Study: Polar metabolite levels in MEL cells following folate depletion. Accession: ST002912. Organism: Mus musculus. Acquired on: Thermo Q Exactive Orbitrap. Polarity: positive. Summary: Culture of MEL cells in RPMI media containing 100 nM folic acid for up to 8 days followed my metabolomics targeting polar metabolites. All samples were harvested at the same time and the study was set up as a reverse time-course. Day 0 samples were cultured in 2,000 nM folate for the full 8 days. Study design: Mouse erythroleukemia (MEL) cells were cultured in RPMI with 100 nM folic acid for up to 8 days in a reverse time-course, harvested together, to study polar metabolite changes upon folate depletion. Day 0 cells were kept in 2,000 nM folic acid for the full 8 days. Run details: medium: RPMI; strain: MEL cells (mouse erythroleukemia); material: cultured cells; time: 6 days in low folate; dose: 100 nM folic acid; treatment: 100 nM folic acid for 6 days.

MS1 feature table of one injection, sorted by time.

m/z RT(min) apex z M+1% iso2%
147.168 7.15 1.2e5 - - -
230.006 7.15 1.1e5 - - -
307.122 7.15 8.5e4 - - -
163.968 7.15 8.1e4 - - -
206.992 7.15 7.8e4 - - -
280.150 7.15 6.8e4 - - -
186.160 7.15 6.6e4 - - -
245.149 7.15 6.4e4 - - -
183.061 7.15 6.0e4 - - -
214.032 7.18 2.6e5 - - -
126.022 7.18 1.5e5 - - -
240.207 7.18 8.9e4 - - -
160.181 7.18 8.0e4 - - -
203.223 7.18 7.0e4 - - -
274.106 7.18 6.6e4 - - -
315.172 7.18 6.1e4 1 16 -
142.142 7.18 5.5e4 - - -
272.138 7.20 7.0e4 - - -
234.145 7.22 5.9e5 - - -
248.113 7.22 3.5e5 - - -
371.192 7.22 1.3e5 1 19 -
129.066 7.22 8.1e4 - - -
164.092 7.22 8.0e4 - - -
312.120 7.22 7.6e4 - - -
281.077 7.22 6.2e4 - - -
253.067 7.22 5.9e4 - - -
284.134 7.22 5.4e4 - - -
290.196 7.22 5.0e4 - - -
327.166 7.24 1.8e5 - - -
367.197 7.24 1.0e5 - - -
334.113 7.26 6.4e5 1 16 8
397.181 7.26 6.1e5 1 20 -
261.144 7.26 5.5e5 1 10 -
374.105 7.26 5.3e5 1 20 -
307.149 7.26 4.9e5 1 13 -
316.102 7.26 4.8e5 1 9 -
172.060 7.26 4.1e5 - - -
250.139 7.26 2.7e5 - - -
284.074 7.26 2.7e5 - - -
311.087 7.26 2.6e5 1 19 -
346.054 7.26 2.0e5 - - -
357.177 7.26 1.6e5 - - -
170.092 7.26 1.5e5 - - -
274.139 7.26 1.4e5 - - -
201.087 7.26 1.4e5 - - -
358.980 7.26 1.4e5 - - -
188.055 7.26 1.3e5 - - -
188.092 7.26 1.2e5 - - -
171.076 7.26 1.1e5 - - -
341.182 7.26 1.1e5 - - -
262.091 7.26 1.1e5 - - -
73.084 7.26 9.5e4 - - -
191.103 7.26 9.2e4 - - -
396.087 7.26 9.0e4 - - -
288.203 7.26 8.1e4 - - -
295.128 7.26 7.4e4 - - -
300.048 7.26 6.7e4 - - -
361.171 7.26 6.5e4 - - -
469.202 7.26 6.4e4 - - -
394.164 7.26 6.3e4 - - -
281.113 7.26 6.0e4 - - -
314.123 7.26 5.9e4 - - -
345.177 7.26 5.7e4 - - -
399.347 7.26 5.7e4 - - -
356.218 7.26 5.7e4 - - -
309.129 7.26 4.9e4 - - -
456.097 7.26 4.9e4 - - -
304.150 7.28 3.4e5 - - -
390.079 7.28 8.1e4 - - -
282.083 7.30 6.5e5 1 15 -
194.048 7.30 6.3e5 - - -
377.155 7.30 3.2e5 - - -
467.187 7.30 3.1e5 - - -
123.097 7.30 2.9e5 - - -
134.081 7.30 2.4e5 - - -
148.097 7.30 1.8e5 - - -
320.145 7.30 1.1e5 - - -
100.112 7.30 1.1e5 - - -
174.076 7.30 9.7e4 - - -
252.144 7.30 8.7e4 - - -
344.145 7.30 7.4e4 - - -
252.053 7.30 7.2e4 - - -
246.133 7.30 7.1e4 - - -
260.196 7.30 7.0e4 - - -
290.160 7.30 6.5e4 - - -
257.186 7.30 6.5e4 - - -
358.106 7.30 6.4e4 - - -
340.268 7.30 6.3e4 - - -
313.127 7.30 6.1e4 - - -
300.169 7.30 5.8e4 - - -
280.162 7.30 5.8e4 - - -
295.154 7.30 5.1e4 - - -
281.174 7.30 4.9e4 - - -
284.098 7.32 7.3e4 - - -
116.064 7.34 7.1e5 - - -
760.584 7.34 5.9e5 - - -
146.980 7.34 3.8e5 - - -
212.212 7.34 2.5e5 - - -
732.552 7.34 2.0e5 - - -
144.138 7.34 2.0e5 - - -
220.129 7.34 1.9e5 - - -
253.103 7.34 1.4e5 - - -
269.211 7.34 1.2e5 - - -
310.176 7.34 1.0e5 - - -
398.203 7.34 1.0e5 - - -
254.175 7.34 8.9e4 - - -
279.046 7.34 8.6e4 - - -
294.122 7.34 7.9e4 - - -
434.334 7.34 7.7e4 - - -
471.105 7.34 7.5e4 - - -
337.171 7.34 7.2e4 - - -
297.242 7.34 7.2e4 - - -
310.197 7.34 7.0e4 - - -
298.164 7.34 6.7e4 - - -
255.009 7.34 6.5e4 - - -
451.006 7.34 6.5e4 - - -
308.117 7.34 6.1e4 - - -
302.207 7.34 5.9e4 - - -
392.118 7.34 5.9e4 - - -
314.095 7.34 5.8e4 - - -
292.175 7.34 5.8e4 - - -
400.243 7.34 5.7e4 - - -
326.017 7.34 5.7e4 - - -
429.245 7.34 5.7e4 - - -
267.196 7.34 5.3e4 - - -
390.204 7.34 5.1e4 - - -
242.125 7.37 5.8e5 - - -
290.134 7.37 3.3e5 - - -
219.019 7.37 3.0e5 - - -
197.053 7.37 2.2e5 - - -
207.626 7.37 1.3e5 - - -
98.096 7.37 1.2e5 - - -
290.268 7.37 9.7e4 - - -
381.154 7.37 9.0e4 - - -
394.222 7.37 7.6e4 - - -
428.239 7.37 7.6e4 - - -
444.160 7.37 7.6e4 - - -
287.196 7.37 7.2e4 - - -
264.107 7.37 6.8e4 - - -
407.177 7.37 6.8e4 - - -
310.139 7.37 6.6e4 - - -
514.314 7.37 6.3e4 - - -
255.111 7.37 6.1e4 - - -
304.175 7.37 5.9e4 - - -
116.061 7.41 5.2e5 - - -
228.086 7.41 3.2e5 - - -
329.097 7.41 1.7e5 - - -
183.149 7.41 1.5e5 - - -
157.097 7.41 1.3e5 - - -
251.981 7.41 9.5e4 - - -
343.174 7.41 9.4e4 - - -
439.100 7.41 7.8e4 - - -
292.114 7.41 7.8e4 - - -
294.129 7.41 7.3e4 - - -
283.131 7.41 6.9e4 - - -
300.217 7.41 6.9e4 - - -
284.205 7.41 6.3e4 - - -
400.268 7.41 5.9e4 - - -
138.053 7.45 6.0e5 - - -
237.147 7.45 4.1e5 - - -
354.202 7.45 3.5e5 1 6 -
131.118 7.45 2.6e5 - - -
343.259 7.45 2.5e5 1 6 -
185.092 7.45 2.0e5 - - -
501.389 7.45 1.5e5 - - -
96.081 7.45 1.3e5 - - -
71.073 7.45 1.1e5 - - -
409.269 7.45 8.7e4 - - -
281.136 7.45 8.4e4 - - -
279.046 7.45 8.3e4 - - -
261.121 7.45 8.2e4 - - -
329.243 7.45 8.1e4 - - -
358.118 7.45 8.0e4 - - -
434.142 7.45 6.9e4 - - -
327.158 7.47 7.1e5 1 16 -
116.029 7.49 7.2e5 - - -
71.069 7.49 5.5e5 - - -
117.077 7.49 5.2e5 - - -
104.070 7.49 4.7e5 - - -
121.087 7.49 4.4e5 - - -
220.093 7.49 3.1e5 - - -
116.083 7.49 3.1e5 - - -
116.086 7.49 2.9e5 - - -
160.034 7.49 2.6e5 - - -
353.120 7.49 2.5e5 - - -
124.089 7.49 2.3e5 - - -
378.132 7.49 2.2e5 1 6 -
786.598 7.49 2.1e5 - - -
186.196 7.49 1.9e5 - - -
778.514 7.49 1.6e5 - - -
221.017 7.49 1.5e5 - - -
174.998 7.49 1.4e5 - - -
442.242 7.49 1.4e5 - - -
506.347 7.49 1.4e5 - - -
350.326 7.49 1.3e5 - - -
530.275 7.49 1.2e5 - - -
236.070 7.49 1.2e5 - - -
348.069 7.49 1.2e5 - - -
368.166 7.49 1.1e5 - - -
384.187 7.49 1.1e5 - - -
359.253 7.49 1.1e5 - - -
498.281 7.49 1.1e5 - - -
434.334 7.49 9.6e4 - - -
502.392 7.49 9.6e4 - - -
352.321 7.49 9.1e4 - - -
358.295 7.49 7.9e4 - - -
426.247 7.49 7.9e4 - - -
452.395 7.49 7.9e4 - - -
398.229 7.49 6.7e4 - - -
305.171 7.49 6.7e4 - - -
390.202 7.49 6.6e4 - - -
302.232 7.49 6.6e4 - - -
457.111 7.49 6.6e4 1 14 -
314.033 7.49 6.5e4 - - -
416.048 7.49 6.4e4 - - -
189.123 7.53 6.3e5 - - -
116.105 7.53 5.6e5 - - -
234.077 7.53 3.0e5 - - -
245.113 7.53 2.3e5 - - -
194.102 7.53 1.8e5 - - -
125.071 7.53 1.6e5 - - -
269.211 7.53 1.1e5 - - -
356.122 7.53 1.0e5 - - -
100.112 7.53 9.8e4 - - -
298.200 7.53 8.6e4 - - -
388.253 7.53 7.8e4 - - -
352.061 7.53 7.3e4 - - -
512.415 7.53 6.6e4 1 10 -
336.310 7.53 6.2e4 - - -
533.386 7.53 6.1e4 - - -
346.185 7.53 5.9e4 - - -
307.113 7.57 3.9e5 1 15 -
138.055 7.57 2.3e5 - - -
453.404 7.57 2.0e5 1 35 -
746.603 7.57 1.4e5 - - -
241.059 7.57 1.3e5 - - -
327.008 7.57 1.3e5 - - -
158.137 7.57 1.1e5 - - -
257.124 7.57 1.1e5 - - -
360.977 7.57 8.2e4 - - -
274.257 7.57 7.8e4 - - -
254.175 7.57 6.8e4 - - -
288.253 7.57 6.6e4 - - -
415.210 7.57 6.6e4 - - -
385.219 7.57 6.2e4 - - -
295.023 7.57 6.2e4 - - -
330.191 7.57 5.7e4 - - -
360.310 7.57 5.5e4 - - -
459.417 7.57 5.5e4 - - -
371.326 7.57 5.4e4 - - -
342.190 7.57 5.3e4 - - -
304.150 7.58 5.9e4 - - -
332.330 7.60 9.4e4 - - -
358.201 7.60 8.2e4 - - -
257.152 7.60 5.3e4 - - -
130.159 7.64 7.1e5 - - -
422.159 7.64 5.5e5 1 19 -
231.170 7.64 1.7e5 - - -
428.275 7.64 1.3e5 1 26 -
229.199 7.64 1.3e5 - - -
444.141 7.64 1.2e5 - - -
403.171 7.64 1.1e5 - - -
364.136 7.64 1.1e5 - - -
194.113 7.64 9.9e4 - - -
223.101 7.64 9.4e4 - - -
432.387 7.64 9.2e4 - - -
356.243 7.64 9.1e4 - - -
259.238 7.64 8.4e4 - - -
308.134 7.64 8.3e4 - - -
286.212 7.64 7.1e4 - - -
358.233 7.64 5.8e4 - - -
364.342 7.64 5.2e4 - - -
359.204 7.64 5.1e4 - - -
119.049 7.68 5.1e5 - - -
147.044 7.68 4.8e5 - - -
343.234 7.68 3.1e5 1 11 -
130.068 7.68 3.0e5 - - -
404.148 7.68 2.9e5 1 22 -
263.076 7.68 2.7e5 1 15 -
268.085 7.68 2.7e5 - - -
156.074 7.68 2.0e5 - - -
127.076 7.68 1.8e5 - - -
226.045 7.68 1.5e5 - - -
204.063 7.68 1.5e5 - - -
171.075 7.68 1.2e5 - - -
173.081 7.68 1.2e5 - - -
732.552 7.68 1.1e5 - - -
189.087 7.68 1.1e5 - - -
170.092 7.68 9.8e4 - - -
142.096 7.68 9.7e4 - - -
288.203 7.68 8.9e4 - - -
247.166 7.68 7.9e4 - - -
268.159 7.68 7.2e4 - - -
734.566 7.68 6.8e4 - - -
266.091 7.68 5.8e4 - - -
308.185 7.68 5.1e4 - - -
260.196 7.70 6.5e4 - - -
116.067 7.72 1.9e5 - - -
263.123 7.72 1.7e5 - - -
182.074 7.72 1.5e5 - - -
183.078 7.72 1.1e5 - - -
144.096 7.72 1.1e5 - - -
331.161 7.72 1.1e5 - - -
255.008 7.72 9.5e4 - - -
182.092 7.72 8.8e4 - - -
116.126 7.72 8.6e4 - - -
256.175 7.72 8.6e4 - - -
364.117 7.72 8.4e4 - - -
171.185 7.72 7.5e4 - - -
663.453 7.72 6.9e4 - - -
156.987 7.72 6.3e4 - - -
261.054 7.72 6.2e4 - - -
200.128 7.72 5.8e4 - - -
413.198 7.72 5.6e4 - - -
251.981 7.72 5.4e4 - - -
328.223 7.72 5.2e4 - - -
333.168 7.74 5.5e4 - - -
647.458 7.76 1.0e5 - - -
184.133 7.76 5.4e4 - - -
128.071 7.76 5.2e4 - - -
235.129 7.83 2.8e5 - - -
242.077 7.83 9.7e4 - - -
664.460 7.83 9.6e4 - - -
230.140 7.83 8.6e4 - - -
709.515 7.83 7.9e4 - - -
437.345 7.83 6.3e4 - - -
112.051 7.83 5.3e4 - - -
369.213 7.87 2.5e5 - - -
372.238 7.87 1.2e5 - - -
224.059 7.87 1.1e5 - - -
217.155 7.87 1.0e5 - - -
261.144 7.87 9.4e4 - - -
417.209 7.87 9.2e4 1 13 -
158.118 7.87 9.0e4 - - -
168.065 7.87 8.9e4 - - -
247.057 7.87 7.2e4 - - -
359.204 7.87 6.7e4 - - -
332.279 7.87 5.8e4 - - -
131.162 7.87 5.8e4 - - -
417.056 7.87 5.2e4 - - -
191.102 7.91 2.0e5 - - -
183.168 7.91 6.3e4 - - -
163.133 7.91 5.4e4 - - -
166.097 7.91 5.1e4 - - -
416.554 7.93 9.3e4 - - -
252.071 7.93 5.1e4 - - -
405.570 7.95 2.4e5 2 28 -
217.191 7.95 9.9e4 - - -
832.108 7.95 9.3e4 - - -
146.118 7.95 8.9e4 - - -
245.222 7.95 7.3e4 - - -
316.284 7.95 6.3e4 - - -
238.128 7.95 5.7e4 - - -
169.134 7.95 5.0e4 - - -
280.102 7.97 5.7e4 - - -
253.129 7.97 5.4e4 - - -
142.123 7.99 7.4e4 - - -
191.111 7.99 5.3e4 - - -
366.133 8.01 3.2e5 1 15 -
371.113 8.01 8.1e4 - - -
257.027 8.03 1.8e5 - - -
205.090 8.03 1.4e5 - - -
128.953 8.03 8.5e4 - - -
151.096 8.03 8.5e4 - - -
153.051 8.03 6.1e4 - - -
274.187 8.03 5.3e4 - - -
266.069 8.04 5.9e5 - - -
350.101 8.04 6.7e4 - - -
385.129 8.06 6.5e5 1 17 -
246.097 8.06 4.4e5 - - -
89.035 8.06 2.7e5 - - -
339.264 8.06 2.4e5 - - -
234.097 8.06 2.2e5 - - -
401.114 8.06 1.6e5 1 18 -
708.512 8.06 1.6e5 - - -
218.113 8.06 1.0e5 - - -
240.108 8.06 6.5e4 - - -
192.087 8.06 6.5e4 - - -
155.118 8.06 5.6e4 - - -
277.089 8.06 5.3e4 - - -
236.014 8.06 5.1e4 - - -
275.015 8.06 5.0e4 - - -
98.096 8.06 4.9e4 - - -
129.102 8.06 4.9e4 - - -
213.123 8.10 5.5e5 1 8 -
148.025 8.10 6.8e4 - - -
198.089 8.14 4.4e5 - - -
147.022 8.14 2.1e5 - - -
289.248 8.14 1.1e5 - - -
277.199 8.14 9.7e4 - - -
236.998 8.14 9.0e4 - - -
249.108 8.14 7.8e4 - - -
284.135 8.14 6.7e4 - - -
746.604 8.14 5.8e4 - - -
278.012 8.14 5.2e4 - - -
297.094 8.14 5.0e4 - - -
236.150 8.18 2.8e5 - - -
97.991 8.18 2.4e5 - - -
214.180 8.18 1.9e5 - - -
230.006 8.18 1.9e5 - - -
